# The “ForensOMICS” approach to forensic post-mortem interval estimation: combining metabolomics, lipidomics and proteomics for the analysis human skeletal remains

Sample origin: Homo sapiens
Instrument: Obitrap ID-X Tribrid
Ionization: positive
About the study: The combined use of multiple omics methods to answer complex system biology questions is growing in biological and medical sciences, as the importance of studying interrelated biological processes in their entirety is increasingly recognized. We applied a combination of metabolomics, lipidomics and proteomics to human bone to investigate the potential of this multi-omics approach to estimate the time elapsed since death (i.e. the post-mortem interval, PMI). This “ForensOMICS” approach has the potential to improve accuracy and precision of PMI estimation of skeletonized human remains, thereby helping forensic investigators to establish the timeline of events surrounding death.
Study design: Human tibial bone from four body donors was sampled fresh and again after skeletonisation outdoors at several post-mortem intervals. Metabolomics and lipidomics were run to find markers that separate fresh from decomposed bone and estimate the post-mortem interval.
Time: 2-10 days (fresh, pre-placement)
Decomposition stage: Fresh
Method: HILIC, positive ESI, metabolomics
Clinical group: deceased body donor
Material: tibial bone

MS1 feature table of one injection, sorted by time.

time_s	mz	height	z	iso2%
1	173.4593	1.7e5	-	-
3	708.5095	9.8e4	1	-
5	173.4624	1.6e5	-	-
5	598.4178	4.1e4	-	-
10	173.4593	1.3e5	-	-
11	583.7426	4.5e4	-	-
11	521.8274	4.3e4	-	-
11	641.0715	4.0e4	-	-
12	509.6972	4.7e4	-	-
13	519.0408	7.0e4	-	-
17	543.3382	4.4e4	-	-
17	430.2635	4.2e4	-	-
21	534.3861	1.4e5	-	-
21	797.4952	1.2e5	-	-
21	612.7588	8.1e4	-	-
21	822.5705	7.1e4	-	-
21	597.0451	6.0e4	-	-
21	519.0406	6.0e4	-	-
21	710.4464	4.8e4	-	-
21	892.5386	4.2e4	-	-
21	945.6482	4.0e4	-	-
22	173.4617	1.2e5	-	-
22	611.3855	6.9e4	-	-
22	525.0415	4.1e4	-	-
22	596.7106	8.4e4	-	-
22	776.4829	4.2e4	-	-
23	173.4601	1.3e5	-	-
24	888.1080	5.4e4	-	-
24	641.5371	4.6e4	-	-
24	534.7191	4.5e4	-	-
28	173.4601	1.1e5	-	-
28	172.1518	4.2e4	-	-
34	600.3812	4.1e4	-	-
36	820.0098	6.0e4	-	-
36	103.9551	5.4e4	-	-
36	568.7328	9.4e4	-	-
41	822.0696	1.4e5	-	-
41	902.1234	1.3e5	-	-
41	753.9704	1.3e5	-	-
41	636.7782	1.0e5	-	-
41	688.4326	7.5e4	-	-
41	697.4381	7.4e4	-	-
41	554.3915	7.1e4	-	-
41	511.8271	5.9e4	-	-
41	887.6066	5.8e4	-	-
41	776.4833	5.3e4	-	-
41	655.0784	4.8e4	-	-
41	862.6711	4.4e4	-	-
41	305.3021	4.2e4	-	-
43	608.0961	4.0e4	-	-
43	173.4626	1.2e5	-	-
47	118.0857	9.2e4	-	-
47	489.8151	4.9e4	-	-
49	173.4597	2.1e5	-	-
49	880.1106	1.1e5	-	-
49	843.5800	9.7e4	-	-
49	754.4724	6.0e4	-	-
49	600.3808	5.0e4	-	-
49	710.4936	4.4e4	-	-
51	578.7456	4.0e4	-	-
52	655.4122	4.4e4	-	-
60	569.0675	5.5e4	-	-
60	666.1289	4.4e4	-	-
61	539.3819	1.2e5	-	-
61	885.5467	4.1e4	-	-
68	173.4589	1.0e5	-	-
68	612.4244	6.5e4	-	-
68	946.1506	4.0e4	-	-
71	173.4617	1.9e5	-	-
75	754.4725	4.0e4	-	-
77	173.4620	1.4e5	-	-
77	731.9581	9.5e4	-	-
80	173.4596	1.7e5	-	-
81	732.4584	4.5e4	-	-
82	666.1288	4.1e4	-	-
86	673.4948	6.0e4	-	-
86	173.4617	1.8e5	-	-
86	118.0857	8.7e4	-	-
86	582.5915	5.4e4	-	-
86	695.5074	4.4e4	-	-
86	598.4178	4.3e4	-	-
86	685.5635	4.0e4	-	-
86	745.5844	4.0e4	-	-
87	607.9581	4.2e4	-	-
88	240.1797	5.9e4	-	-
88	626.3958	4.0e4	-	-
88	401.2610	8.7e4	2	-
88	598.0836	7.8e4	-	-
88	422.3832	6.1e4	-	-
88	739.5337	5.5e4	-	-
88	622.3936	5.4e4	-	-
88	837.0875	5.3e4	-	-
88	815.0750	5.2e4	-	-
88	637.1127	5.2e4	-	-
88	696.0094	5.1e4	-	-
88	640.4011	4.4e4	-	-
88	392.3730	4.2e4	-	-
90	651.4822	6.3e4	2	-
90	668.0719	4.8e4	-	-
90	505.0892	4.5e4	-	-
90	466.4089	4.2e4	-	-
90	761.5464	4.0e4	-	-
91	372.2587	7.7e4	-	-
91	629.4687	4.4e4	-	-
91	328.2319	9.3e4	-	-
91	284.2057	8.1e4	-	-
91	416.2847	6.4e4	-	-
91	460.3107	4.2e4	-	-
94	524.7069	1.0e5	-	-
94	820.6979	7.5e4	-	-
94	710.4466	4.6e4	-	-
94	960.8185	9.6e4	-	-
95	818.6834	4.5e4	-	-
95	946.7702	6.0e4	-	-
95	491.2906	4.9e4	-	-
96	750.4041	2.9e5	1	53
96	886.7452	2.4e5	1	-
96	790.6522	1.3e5	1	-
96	860.7286	1.1e5	-	-
96	906.2550	9.4e4	-	-
96	928.7558	8.6e4	-	-
97	904.7549	3.3e5	1	-
97	930.7719	3.2e5	1	-
97	758.2189	2.8e5	1	75
97	912.7608	2.6e5	1	-
97	766.6518	2.1e5	1	-
97	764.6370	1.9e5	1	-
97	833.2380	1.5e5	-	-
97	880.7460	1.4e5	-	-
97	878.7383	1.4e5	-	-
97	832.2370	1.4e5	-	-
97	593.0865	1.1e5	-	-
97	949.7936	1.0e5	-	-
97	921.7552	9.3e4	-	-
97	816.7046	9.0e4	-	-
97	968.8222	8.7e4	-	-
97	149.3245	6.2e4	-	-
97	170.1180	4.7e4	-	-
98	940.7917	3.6e5	1	-
98	938.7750	2.6e5	1	-
98	792.6675	2.3e5	1	-
98	856.7431	1.8e5	-	-
98	855.7395	1.5e5	-	-
98	549.0603	1.1e5	-	-
98	750.5190	9.6e4	-	-
98	921.8248	8.9e4	-	-
98	187.1257	7.5e4	-	-
98	864.7597	3.0e5	1	-
98	862.7452	2.9e5	1	-
98	792.6025	2.6e5	1	-
98	943.8113	2.4e5	1	-
98	699.5906	1.8e5	-	-
98	367.3353	1.7e5	-	-
98	532.4090	1.5e5	-	-
98	966.8073	1.4e5	-	-
98	607.3891	1.3e5	-	-
98	644.4893	1.2e5	-	-
98	707.4949	1.2e5	-	-
98	534.3852	1.2e5	-	-
98	958.8038	1.1e5	-	-
98	840.1224	1.0e5	-	-
98	956.7882	1.0e5	1	-
98	868.7350	9.4e4	-	-
98	594.5257	9.2e4	-	-
98	920.7566	9.0e4	-	-
98	808.6625	8.4e4	-	-
98	550.4657	8.2e4	-	-
98	951.6352	8.0e4	-	-
98	898.1652	7.6e4	-	-
98	950.6308	7.0e4	-	-
98	170.1221	6.9e4	-	-
98	738.6218	6.7e4	-	-
98	617.5119	6.5e4	-	-
98	165.8654	6.2e4	-	-
99	631.4931	1.3e5	-	-
99	536.4498	8.4e4	-	-
99	790.6893	5.4e4	-	-
99	580.4758	7.8e4	-	-
100	726.5698	3.0e5	-	-
100	942.8069	2.9e5	-	-
100	801.6470	2.3e5	-	-
100	908.7806	1.8e5	-	-
100	683.5473	1.3e5	-	-
100	948.7896	1.2e5	-	-
100	533.3479	1.2e5	-	-
100	858.6852	1.1e5	-	-
100	964.7894	8.0e4	-	-
100	371.3147	7.9e4	-	-
100	308.0423	3.3e5	-	-
100	520.3534	2.7e5	-	-
100	475.2959	2.4e5	-	-
100	429.3716	1.9e5	1	-
100	310.0405	1.7e5	-	-
100	518.3684	1.5e5	-	-
100	473.3165	1.4e5	-	-
100	172.1147	1.2e5	-	-
100	668.5305	1.1e5	-	-
101	492.3224	2.9e5	1	-
101	403.2320	2.4e5	-	-
101	814.6594	2.1e5	-	-
101	950.8090	1.9e5	1	-
101	646.6110	9.4e4	-	-
101	327.2002	8.7e4	-	-
101	522.4712	3.3e5	1	-
101	860.7660	3.3e5	1	-
101	587.4454	3.2e5	-	-
101	844.6692	3.2e5	1	-
101	369.3509	2.7e5	-	-
101	794.7199	2.4e5	1	-
101	881.7541	2.2e5	-	-
101	792.7051	2.2e5	1	-
101	886.7827	2.0e5	-	-
101	770.6333	1.8e5	-	-
101	447.3826	1.6e5	-	-
101	491.4294	1.5e5	-	-
101	494.8102	1.4e5	-	-
101	477.4133	1.2e5	-	-
101	149.0227	1.2e5	-	-
101	100.0902	1.1e5	-	-
101	858.7534	9.7e4	-	-
101	835.7553	9.3e4	-	-
102	786.5904	3.4e5	-	-
102	389.3620	3.1e5	-	-
102	946.7002	3.1e5	1	-
102	654.5142	2.3e5	1	-
102	650.6417	2.2e5	-	-
102	512.3774	2.1e5	-	-
102	419.0354	1.7e5	-	-
102	369.1245	1.7e5	-	-
103	624.5386	3.7e5	1	-
103	536.4868	3.6e5	-	-
103	444.3787	3.6e5	-	-
103	727.5343	3.6e5	-	-
103	902.6740	3.5e5	1	-
103	830.6162	3.4e5	-	-
103	698.5395	3.3e5	-	-
103	888.6944	3.2e5	-	-
103	448.4351	3.2e5	-	-
103	667.9788	3.0e5	2	-
103	423.3862	3.0e5	-	-
103	477.4254	2.9e5	-	-
103	362.9729	2.9e5	-	-
103	406.3882	2.8e5	-	-
103	522.4345	2.8e5	-	-
103	580.5130	2.6e5	-	-
103	209.1528	2.6e5	-	-
103	734.0173	2.5e5	-	-
103	879.7382	2.5e5	-	-
103	802.6219	2.3e5	-	-
103	608.3831	2.3e5	-	-
103	155.0462	2.3e5	-	-
103	361.2214	2.2e5	-	-
103	413.3232	2.1e5	-	-
103	422.3469	2.1e5	-	-
103	726.6075	2.0e5	-	-
103	505.4570	2.0e5	-	-
103	408.3078	2.0e5	-	-
103	566.4607	2.0e5	-	-
103	461.4308	2.0e5	-	-
103	478.4096	1.7e5	-	-
103	191.1424	1.7e5	-	-
103	799.5538	1.7e5	-	-
103	118.0857	1.6e5	-	-
103	441.3712	1.6e5	-	-
103	383.3131	1.6e5	-	-
103	449.3827	1.3e5	-	-
103	731.4550	1.3e5	-	-
103	685.4763	1.3e5	-	-
103	251.9800	1.3e5	-	-
103	635.4768	1.2e5	-	-
103	534.3900	2.8e5	2	-
103	688.4183	2.8e5	1	-
103	362.2682	1.3e5	-	-
104	529.4059	3.3e5	-	-
104	813.5702	2.7e5	2	-
104	133.1006	2.2e5	-	-
104	633.4625	1.9e5	-	-
104	558.4397	1.4e5	-	-
104	857.5964	1.3e5	2	-
104	770.5481	3.7e5	-	-
104	548.4059	3.6e5	2	-
104	540.3299	3.5e5	-	-
104	564.3569	3.3e5	-	-
104	337.3283	3.1e5	-	-
104	412.3890	2.9e5	-	-
104	510.3983	2.9e5	-	-
104	408.3315	2.7e5	-	-
104	435.3785	2.6e5	-	-
104	321.2404	2.6e5	-	-
104	376.3178	2.5e5	-	-
104	323.2106	2.4e5	-	-
104	555.4643	2.2e5	-	-
104	512.8793	2.1e5	-	-
104	486.3825	2.0e5	-	-
104	709.4429	1.9e5	-	-
104	792.5607	1.8e5	-	-
104	355.2811	1.8e5	-	-
104	875.6472	1.6e5	-	-
104	385.2925	1.4e5	-	-
104	305.2463	1.4e5	-	-
104	710.9957	1.4e5	-	-
104	457.3487	1.3e5	-	-
105	429.3175	1.8e5	-	-
105	411.2988	1.4e5	-	-
106	487.3589	2.1e5	-	-
106	777.5682	1.5e5	-	-
107	702.9988	3.2e5	-	-
107	890.8112	2.8e5	-	-
107	775.6209	2.8e5	-	-
107	305.2674	2.6e5	-	-
107	821.5938	2.4e5	-	-
107	531.3849	2.0e5	-	-
107	444.3323	1.6e5	-	-
107	661.4836	1.5e5	-	-
107	199.1797	1.3e5	-	-
107	724.5105	3.7e5	-	-
107	927.8163	3.6e5	-	-
107	540.4086	3.6e5	-	-
107	307.2466	3.1e5	-	-
107	488.3575	2.7e5	-	-
107	277.1269	2.5e5	-	-
107	296.2288	2.4e5	-	-
107	303.2305	2.4e5	-	-
107	836.7666	2.2e5	-	-
107	308.2783	2.1e5	-	-
107	502.3724	1.9e5	-	-
107	157.0488	1.6e5	-	-
107	322.2939	1.2e5	-	-
107	100.0900	1.1e5	-	-
107	356.2786	1.1e5	-	-
107	100.0884	9.7e4	-	-
108	628.4611	2.5e5	-	-
108	407.3358	1.5e5	-	-
108	203.0906	1.2e5	-	-
108	718.4407	1.2e5	-	-
108	768.5358	3.3e5	2	-
108	532.3830	3.2e5	-	-
108	746.5239	3.1e5	-	-
108	383.2680	2.9e5	-	-
108	666.9710	2.8e5	-	-
108	672.4880	2.7e5	-	-
108	590.4237	2.6e5	-	-
108	546.3986	2.2e5	-	-
108	585.4408	2.1e5	-	-
108	891.8168	1.8e5	-	-
108	358.2942	1.7e5	-	-
109	835.6424	1.8e5	-	-
109	642.4906	1.8e5	-	-
109	852.7891	3.1e5	-	-
109	576.4089	2.3e5	-	-
109	345.2413	1.9e5	-	-
109	328.2831	1.5e5	-	-
109	343.2255	1.4e5	-	-
109	762.4656	1.3e5	-	-
110	293.1946	3.3e5	-	-
110	358.2400	3.4e5	-	-
110	319.2256	2.5e5	-	-
110	541.4153	2.1e5	-	-
110	722.5030	2.1e5	-	-
110	370.2583	1.9e5	-	-
110	480.2945	1.8e5	-	-
110	217.1612	1.4e5	-	-
111	524.3201	3.5e5	-	-
111	100.5226	3.5e5	-	-
111	507.3934	3.4e5	-	-
111	573.8581	3.1e5	-	-
111	754.5211	3.0e5	-	-
111	293.2101	3.0e5	-	-
111	606.9395	2.9e5	-	-
111	461.3632	2.8e5	-	-
111	100.5206	2.8e5	-	-
111	790.5479	2.8e5	-	-
111	105.4145	2.7e5	-	-
111	791.5890	2.7e5	-	-
111	110.3063	2.6e5	-	-
111	105.4124	2.6e5	-	-
111	325.2151	2.5e5	-	-
111	660.5137	2.5e5	-	-
111	301.2150	2.4e5	-	-
111	620.4344	2.3e5	-	-
111	110.3043	2.1e5	-	-
111	100.6323	1.7e5	-	-
111	115.1963	1.7e5	-	-
111	102.2982	1.6e5	-	-
111	105.5239	1.6e5	-	-
111	498.3801	1.6e5	-	-
111	102.2997	1.6e5	-	-
111	107.1897	1.5e5	-	-
111	105.5256	1.4e5	-	-
111	110.4178	1.3e5	-	-
111	100.3125	1.3e5	-	-
111	110.4158	1.1e5	-	-
111	603.4446	2.0e5	-	-
111	570.9133	2.0e5	-	-
112	520.3923	1.3e5	-	-
113	461.3478	2.9e5	-	-
113	311.2204	1.4e5	-	-
113	573.3563	3.1e5	-	-
113	460.2928	2.2e5	-	-
113	669.4837	2.0e5	-	-
